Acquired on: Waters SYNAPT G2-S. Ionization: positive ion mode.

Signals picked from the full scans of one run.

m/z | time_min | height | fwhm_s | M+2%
239.146 | 0.55 | 5.7e4 | 20 | -
240.172 | 0.55 | 1.4e4 | 20 | -
261.087 | 0.60 | 3.1e6 | 9 | 3
280.092 | 0.60 | 8.9e5 | 9 | -
299.044 | 0.60 | 6.9e5 | 9 | 9
104.107 | 0.60 | 2.6e5 | 9 | -
296.065 | 0.60 | 1.4e5 | 15 | -
221.018 | 0.60 | 1.4e5 | 9 | -
285.067 | 0.60 | 9.5e4 | 9 | -
315.017 | 0.60 | 2.5e4 | 15 | -
258.110 | 0.65 | 1.7e5 | 12 | -
202.180 | 0.65 | 4.2e4 | 12 | -
191.077 | 0.65 | 3.1e4 | 17 | -
164.930 | 0.65 | 2.5e4 | 9 | -
177.088 | 0.70 | 1.1e5 | 20 | -
253.142 | 0.70 | 2.4e4 | 20 | -
415.266 | 0.70 | 1.5e4 | 9 | -
188.176 | 0.70 | 1.3e4 | 9 | -
379.126 | 0.75 | 6.1e4 | 12 | -
263.146 | 0.75 | 5.2e4 | 15 | -
366.139 | 0.75 | 3.3e4 | 58 | -
301.141 | 0.75 | 2.9e4 | 58 | -
583.376 | 0.75 | 1.8e4 | 9 | -
365.277 | 0.81 | 4.1e4 | 12 | -
381.251 | 0.81 | 3.1e4 | 12 | -
240.231 | 0.81 | 2.0e4 | 12 | -
304.300 | 0.86 | 3.1e6 | 9 | -
288.289 | 0.86 | 4.4e5 | 9 | -
642.329 | 0.91 | 8.3e4 | 29 | 6
363.133 | 1.04 | 1.2e7 | 14 | 3
466.079 | 1.04 | 2.3e5 | 14 | -
323.096 | 1.04 | 1.1e5 | 20 | -
307.069 | 1.04 | 8.7e4 | 14 | -
332.331 | 1.09 | 9.3e5 | 11 | -
582.273 | 1.09 | 2.3e5 | 35 | 4
316.320 | 1.09 | 7.7e4 | 11 | -
520.337 | 1.09 | 3.4e4 | 14 | -
326.379 | 1.14 | 7.4e6 | 9 | -
590.425 | 1.14 | 4.3e4 | 9 | -
767.386 | 1.24 | 3.7e4 | 15 | -
496.339 | 1.29 | 6.3e5 | 12 | -
518.321 | 1.29 | 6.6e4 | 12 | -
534.294 | 1.29 | 5.1e4 | 12 | -
522.354 | 1.34 | 3.0e4 | 12 | -
600.283 | 1.34 | 1.7e4 | 34 | -
360.362 | 1.39 | 2.1e4 | 17 | -
735.397 | 1.57 | 3.8e6 | 11 | -
714.468 | 1.57 | 1.8e6 | 14 | -
344.316 | 1.62 | 3.0e5 | 9 | -
358.367 | 1.67 | 9.5e4 | 12 | -
582.272 | 1.72 | 7.1e4 | 38 | -
524.371 | 1.77 | 3.1e5 | 9 | -
546.352 | 1.77 | 3.2e4 | 15 | -
256.263 | 1.82 | 1.7e4 | 12 | -
400.378 | 1.82 | 1.3e4 | 12 | -
372.347 | 2.30 | 2.7e4 | 12 | -
284.294 | 2.63 | 1.6e4 | 15 | -
310.310 | 2.74 | 1.8e4 | 12 | -
637.468 | 3.65 | 5.5e4 | 157 | -
593.441 | 3.65 | 4.2e4 | 166 | -
689.491 | 3.65 | 1.4e4 | 305 | -
615.455 | 3.70 | 4.8e4 | 160 | -
681.494 | 3.70 | 4.6e4 | 166 | -
703.507 | 3.70 | 4.4e4 | 151 | -
659.982 | 3.70 | 3.7e4 | 163 | -
726.022 | 3.70 | 2.6e4 | 151 | -
747.533 | 3.70 | 2.4e4 | 180 | -
549.415 | 3.70 | 2.3e4 | 128 | -
571.930 | 3.70 | 2.2e4 | 125 | -
527.401 | 3.70 | 1.6e4 | 125 | -
579.426 | 3.70 | 1.4e4 | 305 | -
769.546 | 3.75 | 1.6e4 | 148 | -
338.342 | 3.80 | 5.2e5 | 17 | -
195.036 | 3.80 | 6.7e4 | 373 | -
217.018 | 3.80 | 3.0e4 | 133 | -
149.024 | 3.80 | 3.0e4 | 286 | -
321.315 | 3.80 | 2.5e4 | 96 | -
127.148 | 3.80 | 1.3e4 | 139 | -
413.266 | 3.93 | 1.0e5 | 261 | -
637.969 | 3.93 | 3.9e4 | 145 | -
645.466 | 3.93 | 2.0e4 | 270 | -
667.477 | 3.93 | 2.0e4 | 305 | -
623.451 | 3.93 | 1.8e4 | 286 | -
116.968 | 3.93 | 1.3e4 | 376 | -
659.481 | 3.98 | 5.5e4 | 166 | -
571.428 | 3.98 | 3.5e4 | 165 | -
748.034 | 3.98 | 1.9e4 | 156 | -
601.440 | 3.98 | 1.6e4 | 302 | -
441.297 | 4.03 | 8.3e4 | 154 | -
772.546 | 4.03 | 1.3e4 | 18 | -
725.520 | 4.08 | 3.4e4 | 160 | -
414.269 | 4.23 | 2.4e4 | 271 | -
455.313 | 4.41 | 1.8e4 | 152 | -
429.239 | 4.51 | 4.3e4 | 302 | 10
337.105 | 4.77 | 2.3e5 | 308 | -
457.271 | 4.89 | 4.3e4 | 197 | -
778.538 | 4.89 | 4.0e4 | 11 | -
679.510 | 4.95 | 6.2e4 | 14 | -
717.465 | 4.95 | 2.2e4 | 17 | -
701.493 | 4.95 | 1.7e4 | 20 | -
701.559 | 5.00 | 4.4e4 | 9 | -
739.513 | 5.00 | 2.4e4 | 9 | -
723.540 | 5.00 | 1.7e4 | 9 | -
804.552 | 5.10 | 2.6e4 | 12 | -
705.525 | 5.15 | 8.7e4 | 12 | -
742.477 | 5.15 | 6.8e4 | 12 | -
599.502 | 5.15 | 4.6e4 | 9 | -
623.503 | 5.15 | 3.4e4 | 9 | -
679.470 | 5.15 | 3.3e4 | 9 | -
754.537 | 5.25 | 1.9e5 | 9 | 9
792.493 | 5.25 | 6.7e4 | 9 | 15
549.487 | 5.38 | 2.9e4 | 14 | -
830.568 | 5.38 | 1.8e4 | 14 | -
730.537 | 5.43 | 1.2e6 | 14 | 6
768.493 | 5.43 | 2.5e5 | 14 | 12
780.553 | 5.43 | 1.5e5 | 14 | -
752.520 | 5.43 | 1.4e5 | 14 | -
818.509 | 5.43 | 3.4e4 | 14 | -
184.073 | 5.43 | 3.3e4 | 14 | -
599.503 | 5.48 | 1.9e5 | 12 | -
313.273 | 5.48 | 2.4e4 | 12 | -
756.553 | 5.63 | 9.5e5 | 12 | 8
575.502 | 5.63 | 2.6e5 | 9 | -
794.508 | 5.63 | 2.3e5 | 12 | 14
778.536 | 5.63 | 1.3e5 | 12 | -
631.469 | 5.68 | 5.5e4 | 9 | -
780.553 | 5.73 | 2.6e5 | 14 | 9
806.570 | 5.73 | 7.9e4 | 14 | 13
818.509 | 5.73 | 6.7e4 | 14 | 17
802.535 | 5.73 | 3.2e4 | 14 | -
844.524 | 5.73 | 2.6e4 | 14 | 22
828.549 | 5.73 | 1.3e4 | 14 | -
782.569 | 5.96 | 4.8e5 | 12 | 8
820.525 | 5.96 | 1.2e5 | 12 | 15
804.551 | 5.96 | 5.5e4 | 12 | -
657.486 | 6.06 | 3.2e4 | 12 | -
764.522 | 6.06 | 1.3e4 | 9 | -
369.351 | 6.11 | 5.2e5 | 12 | -
601.518 | 6.11 | 2.6e5 | 12 | -
575.503 | 6.11 | 4.2e4 | 9 | -
625.519 | 6.11 | 2.5e4 | 12 | -
756.554 | 6.16 | 2.8e6 | 9 | 8
794.509 | 6.16 | 2.6e5 | 9 | 15
744.552 | 6.16 | 1.7e5 | 12 | -
778.535 | 6.16 | 1.6e5 | 9 | -
766.534 | 6.16 | 1.3e4 | 15 | -
703.575 | 6.26 | 1.9e6 | 11 | 6
725.556 | 6.26 | 4.0e5 | 11 | -
741.530 | 6.26 | 3.8e5 | 11 | -
184.073 | 6.26 | 1.4e5 | 20 | -
806.570 | 6.34 | 5.4e6 | 11 | 10
844.526 | 6.34 | 9.0e5 | 11 | 13
828.550 | 6.34 | 6.5e5 | 11 | -
830.558 | 6.34 | 6.4e4 | 11 | -
706.537 | 6.39 | 2.8e6 | 9 | 5
744.494 | 6.39 | 3.5e5 | 9 | 11
728.519 | 6.39 | 2.9e5 | 9 | -
832.585 | 6.49 | 7.2e4 | 12 | -
870.540 | 6.49 | 2.3e4 | 12 | -
729.589 | 6.54 | 2.9e4 | 12 | -
627.534 | 6.59 | 1.4e4 | 15 | -
732.554 | 6.65 | 1.0e7 | 12 | 8
754.535 | 6.65 | 1.5e6 | 12 | 7
770.509 | 6.65 | 1.4e6 | 12 | 11
551.503 | 6.65 | 1.1e5 | 12 | -
651.533 | 6.65 | 1.0e5 | 12 | 9
711.435 | 6.65 | 5.8e4 | 12 | -
695.462 | 6.65 | 5.0e4 | 12 | -
733.514 | 6.65 | 3.1e4 | 23 | -
571.469 | 6.65 | 2.4e4 | 9 | -
782.569 | 6.75 | 1.6e7 | 11 | 11
804.551 | 6.75 | 1.8e6 | 11 | 7
764.522 | 6.75 | 2.8e5 | 11 | 9
623.504 | 6.75 | 1.1e5 | 11 | -
761.451 | 6.75 | 6.5e4 | 11 | -
745.477 | 6.75 | 6.0e4 | 11 | -
872.539 | 6.75 | 3.5e4 | 11 | -
820.524 | 6.82 | 1.4e6 | 11 | 13
577.518 | 6.88 | 2.2e5 | 14 | 6
705.589 | 6.88 | 5.8e4 | 9 | -
836.543 | 6.88 | 4.6e4 | 14 | -
859.529 | 6.88 | 1.6e4 | 14 | -
808.585 | 6.93 | 5.8e5 | 12 | 9
846.539 | 6.93 | 1.1e5 | 12 | 48
830.566 | 6.93 | 7.4e4 | 12 | 14
790.537 | 6.93 | 2.2e4 | 12 | -
758.570 | 7.03 | 1.7e7 | 15 | 21
184.073 | 7.03 | 1.6e6 | 9 | 1
597.486 | 7.03 | 8.0e4 | 15 | -
125.000 | 7.03 | 4.8e4 | 9 | -
759.521 | 7.03 | 4.5e4 | 20 | -
86.097 | 7.03 | 3.7e4 | 12 | -
759.960 | 7.03 | 3.6e4 | 9 | -
759.635 | 7.03 | 3.1e4 | 12 | -
496.340 | 7.03 | 2.1e4 | 18 | -
98.984 | 7.03 | 1.9e4 | 15 | -
226.120 | 7.03 | 1.4e4 | 18 | -
777.541 | 7.03 | 1.4e4 | 12 | -
780.551 | 7.08 | 2.1e6 | 15 | -
796.524 | 7.08 | 1.7e6 | 15 | 11
627.535 | 7.08 | 1.6e6 | 9 | 6
341.304 | 7.08 | 1.2e5 | 9 | -
737.451 | 7.08 | 5.7e4 | 18 | 15
721.478 | 7.08 | 5.3e4 | 15 | -
758.507 | 7.08 | 4.9e4 | 20 | -
909.546 | 7.13 | 6.5e4 | 9 | -
683.500 | 7.13 | 3.0e4 | 9 | -
549.487 | 7.13 | 2.3e4 | 12 | -
690.505 | 7.13 | 2.1e4 | 12 | -
653.549 | 7.18 | 2.1e4 | 17 | -
784.585 | 7.23 | 2.5e6 | 14 | 8
740.522 | 7.23 | 6.9e5 | 14 | 7
822.540 | 7.23 | 4.2e5 | 14 | 13
806.567 | 7.23 | 3.2e5 | 14 | -
600.506 | 7.23 | 1.4e5 | 14 | -
313.273 | 7.23 | 5.7e4 | 14 | -
834.599 | 7.23 | 2.5e4 | 14 | -
763.468 | 7.23 | 1.8e4 | 17 | -
577.518 | 7.31 | 4.6e4 | 14 | -
603.534 | 7.36 | 1.3e6 | 11 | 6
812.542 | 7.36 | 1.4e5 | 11 | -
885.545 | 7.36 | 4.8e4 | 14 | -
766.536 | 7.41 | 9.8e4 | 12 | -
625.519 | 7.41 | 4.9e4 | 12 | -
339.288 | 7.41 | 1.5e4 | 15 | -
716.522 | 7.51 | 4.3e5 | 12 | -
575.502 | 7.51 | 4.1e5 | 12 | -
846.540 | 7.51 | 5.8e4 | 15 | -
784.585 | 7.56 | 1.0e7 | 12 | 11
806.567 | 7.56 | 1.3e6 | 12 | -
822.540 | 7.56 | 1.3e6 | 15 | 12
808.581 | 7.56 | 5.4e5 | 12 | -
184.073 | 7.56 | 2.5e5 | 12 | -
746.568 | 7.56 | 1.1e5 | 15 | -
763.466 | 7.56 | 5.0e4 | 15 | -
830.565 | 7.56 | 4.5e4 | 15 | -
747.494 | 7.56 | 3.9e4 | 12 | -
874.554 | 7.56 | 2.8e4 | 12 | -
768.547 | 7.56 | 1.6e4 | 24 | -
788.543 | 7.61 | 1.1e5 | 12 | 11
810.528 | 7.61 | 1.9e4 | 12 | -
742.537 | 7.71 | 3.8e4 | 14 | -
601.519 | 7.71 | 3.4e4 | 14 | -
810.600 | 7.79 | 2.4e5 | 14 | 10
848.555 | 7.79 | 6.0e4 | 17 | 18
796.583 | 7.79 | 3.2e4 | 14 | -
832.581 | 7.79 | 3.0e4 | 17 | -
666.602 | 7.84 | 1.5e4 | 84 | -
629.550 | 7.89 | 3.3e5 | 12 | 7
685.516 | 7.89 | 1.2e5 | 12 | 14
669.541 | 7.89 | 1.6e4 | 12 | -
441.297 | 7.94 | 4.1e4 | 90 | -
337.105 | 7.99 | 2.2e5 | 90 | -
413.266 | 7.99 | 6.3e4 | 90 | -
429.239 | 7.99 | 3.0e4 | 90 | -
261.110 | 7.99 | 2.0e4 | 90 | -
766.537 | 8.04 | 2.0e4 | 18 | -
301.141 | 8.04 | 1.8e4 | 93 | -
772.584 | 8.09 | 1.2e5 | 12 | 11
810.539 | 8.09 | 3.5e4 | 12 | -
742.537 | 8.09 | 2.3e4 | 12 | -
601.518 | 8.09 | 2.1e4 | 12 | -
794.566 | 8.09 | 2.0e4 | 12 | -
457.271 | 8.14 | 2.6e4 | 90 | -
810.599 | 8.19 | 2.1e5 | 14 | 10
629.549 | 8.19 | 5.6e4 | 14 | -
848.555 | 8.19 | 5.5e4 | 14 | -
832.580 | 8.19 | 2.9e4 | 14 | -
814.558 | 8.19 | 2.3e4 | 14 | -
834.599 | 8.27 | 8.6e5 | 11 | 10
731.605 | 8.27 | 2.3e5 | 14 | 9
872.555 | 8.27 | 1.7e5 | 11 | 17
856.582 | 8.27 | 9.8e4 | 11 | 13
769.559 | 8.27 | 6.9e4 | 14 | -
753.588 | 8.27 | 5.1e4 | 14 | -
522.596 | 8.32 | 3.7e4 | 87 | 8
734.568 | 8.37 | 3.5e6 | 12 | 7
772.523 | 8.37 | 6.1e5 | 12 | 12
756.551 | 8.37 | 4.6e5 | 12 | 8
713.450 | 8.37 | 2.8e4 | 12 | -
824.540 | 8.37 | 1.5e4 | 12 | -
629.549 | 8.57 | 3.4e4 | 12 | -
798.540 | 8.63 | 1.9e6 | 17 | 10
739.467 | 8.63 | 6.5e4 | 17 | 16
757.621 | 8.63 | 1.3e4 | 14 | -
760.586 | 8.68 | 1.4e7 | 17 | 14
782.566 | 8.68 | 2.4e6 | 17 | 7
184.073 | 8.68 | 6.1e5 | 14 | -
723.493 | 8.68 | 6.5e4 | 17 | -
599.501 | 8.68 | 3.5e4 | 14 | -
125.000 | 8.68 | 2.1e4 | 14 | -
86.097 | 8.68 | 1.7e4 | 14 | -
866.527 | 8.68 | 1.7e4 | 17 | -
761.643 | 8.68 | 1.7e4 | 17 | -
798.596 | 8.68 | 1.6e4 | 14 | -
520.509 | 8.75 | 2.5e5 | 14 | -
560.501 | 8.75 | 2.0e5 | 11 | -
576.474 | 8.75 | 1.1e5 | 11 | -
792.553 | 8.86 | 1.1e5 | 12 | 10
651.533 | 8.86 | 5.8e4 | 12 | -
810.600 | 8.91 | 6.7e6 | 12 | 9
848.556 | 8.91 | 9.8e5 | 12 | 13
832.581 | 8.91 | 7.8e5 | 12 | 9
789.483 | 8.91 | 3.9e4 | 12 | -
773.509 | 8.91 | 3.0e4 | 12 | -
900.569 | 8.91 | 2.0e4 | 12 | -
605.549 | 8.96 | 9.0e4 | 15 | 8
836.615 | 9.01 | 5.5e4 | 12 | 13
874.571 | 9.01 | 1.4e4 | 12 | -
668.617 | 9.11 | 1.8e4 | 79 | -
808.581 | 9.24 | 1.3e6 | 17 | -
824.555 | 9.24 | 1.1e6 | 17 | 13
765.483 | 9.24 | 4.1e4 | 17 | 17
749.509 | 9.24 | 3.8e4 | 17 | -
876.570 | 9.24 | 2.7e4 | 17 | -
786.600 | 9.29 | 1.2e7 | 14 | 15
515.413 | 9.29 | 3.2e6 | 14 | 4
537.394 | 9.29 | 1.8e6 | 14 | 6
553.369 | 9.29 | 1.3e6 | 14 | 10
184.073 | 9.29 | 3.9e5 | 11 | -
329.214 | 9.29 | 3.7e5 | 14 | 4
143.017 | 9.29 | 1.5e5 | 14 | -
577.518 | 9.29 | 6.3e4 | 14 | -
718.537 | 9.29 | 6.2e4 | 14 | -
347.224 | 9.29 | 4.3e4 | 14 | -
532.440 | 9.29 | 3.9e4 | 14 | -
605.550 | 9.34 | 2.5e4 | 21 | -
768.552 | 9.49 | 5.1e6 | 12 | 7
627.534 | 9.49 | 2.4e6 | 12 | 6
341.305 | 9.49 | 4.2e5 | 12 | -
663.453 | 9.49 | 3.4e5 | 12 | 8
790.535 | 9.49 | 3.4e5 | 12 | -
806.508 | 9.49 | 1.2e5 | 12 | 15
607.391 | 9.49 | 6.9e4 | 12 | 9
828.491 | 9.49 | 6.1e4 | 12 | -
844.466 | 9.49 | 5.9e4 | 12 | -
812.518 | 9.49 | 4.2e4 | 9 | -
701.409 | 9.49 | 3.5e4 | 29 | 17
685.435 | 9.49 | 3.2e4 | 23 | 12
551.328 | 9.49 | 3.1e4 | 18 | -
269.226 | 9.49 | 2.9e4 | 15 | -
562.517 | 9.64 | 1.4e4 | 14 | -
655.469 | 9.87 | 2.0e4 | 12 | -
639.495 | 9.87 | 1.4e4 | 12 | -
744.553 | 9.92 | 4.2e5 | 12 | 8
603.535 | 9.92 | 3.7e5 | 12 | 7
766.535 | 9.92 | 4.3e4 | 15 | -
874.572 | 9.92 | 1.6e4 | 12 | -
782.508 | 9.92 | 1.5e4 | 12 | -
812.615 | 9.97 | 2.6e6 | 12 | 9
850.571 | 9.97 | 5.5e5 | 15 | 13
834.598 | 9.97 | 3.4e5 | 12 | -
184.073 | 9.97 | 4.2e4 | 12 | -
774.600 | 9.97 | 4.0e4 | 15 | -
791.497 | 9.97 | 1.8e4 | 12 | -
813.572 | 9.97 | 1.5e4 | 18 | -
694.633 | 10.12 | 1.5e4 | 78 | -
679.469 | 10.35 | 2.2e4 | 15 | -
301.141 | 10.50 | 1.9e4 | 394 | -
629.549 | 10.61 | 2.0e4 | 14 | -
261.110 | 10.79 | 2.0e4 | 402 | -
812.615 | 10.84 | 3.8e4 | 12 | 14
838.631 | 10.84 | 3.3e4 | 15 | -
850.571 | 10.84 | 1.4e4 | 12 | -
523.471 | 10.89 | 2.6e4 | 15 | -
785.652 | 10.89 | 1.9e4 | 15 | -
563.463 | 10.89 | 1.8e4 | 15 | -
579.428 | 10.89 | 1.7e4 | 122 | -
550.628 | 10.94 | 3.2e5 | 72 | 6
759.636 | 10.94 | 4.7e4 | 15 | 12
797.592 | 10.94 | 2.1e4 | 15 | 19
781.617 | 10.94 | 1.5e4 | 15 | -
762.600 | 11.04 | 8.2e4 | 14 | 10
800.555 | 11.04 | 2.5e4 | 14 | -
784.581 | 11.04 | 1.4e4 | 14 | -
605.453 | 11.22 | 3.3e4 | 17 | 16
589.480 | 11.22 | 3.2e4 | 17 | -
655.468 | 11.22 | 2.3e4 | 17 | 17
639.495 | 11.22 | 1.7e4 | 17 | -
549.487 | 11.27 | 3.3e4 | 17 | -
811.668 | 11.32 | 1.4e5 | 12 | 12
849.623 | 11.32 | 4.0e4 | 12 | 20
833.649 | 11.32 | 3.4e4 | 15 | -
788.615 | 11.37 | 1.9e6 | 15 | 7
810.597 | 11.37 | 1.6e5 | 15 | 10
184.073 | 11.37 | 3.7e4 | 15 | -
785.651 | 11.37 | 2.8e4 | 15 | -
826.571 | 11.42 | 2.7e5 | 15 | 15
588.531 | 11.57 | 4.9e4 | 14 | -
604.505 | 11.57 | 4.2e4 | 17 | -
548.540 | 11.57 | 3.2e4 | 14 | -
215.125 | 11.70 | 1.4e4 | 241 | -
814.631 | 11.80 | 4.4e4 | 15 | -
852.586 | 11.80 | 1.4e4 | 15 | -
631.469 | 11.90 | 9.8e4 | 12 | 14
615.495 | 11.90 | 8.7e4 | 12 | 8
575.503 | 11.90 | 5.8e4 | 12 | 9
313.273 | 11.90 | 2.0e4 | 18 | -
605.550 | 12.18 | 1.3e4 | 14 | -
657.484 | 12.23 | 2.1e4 | 23 | -
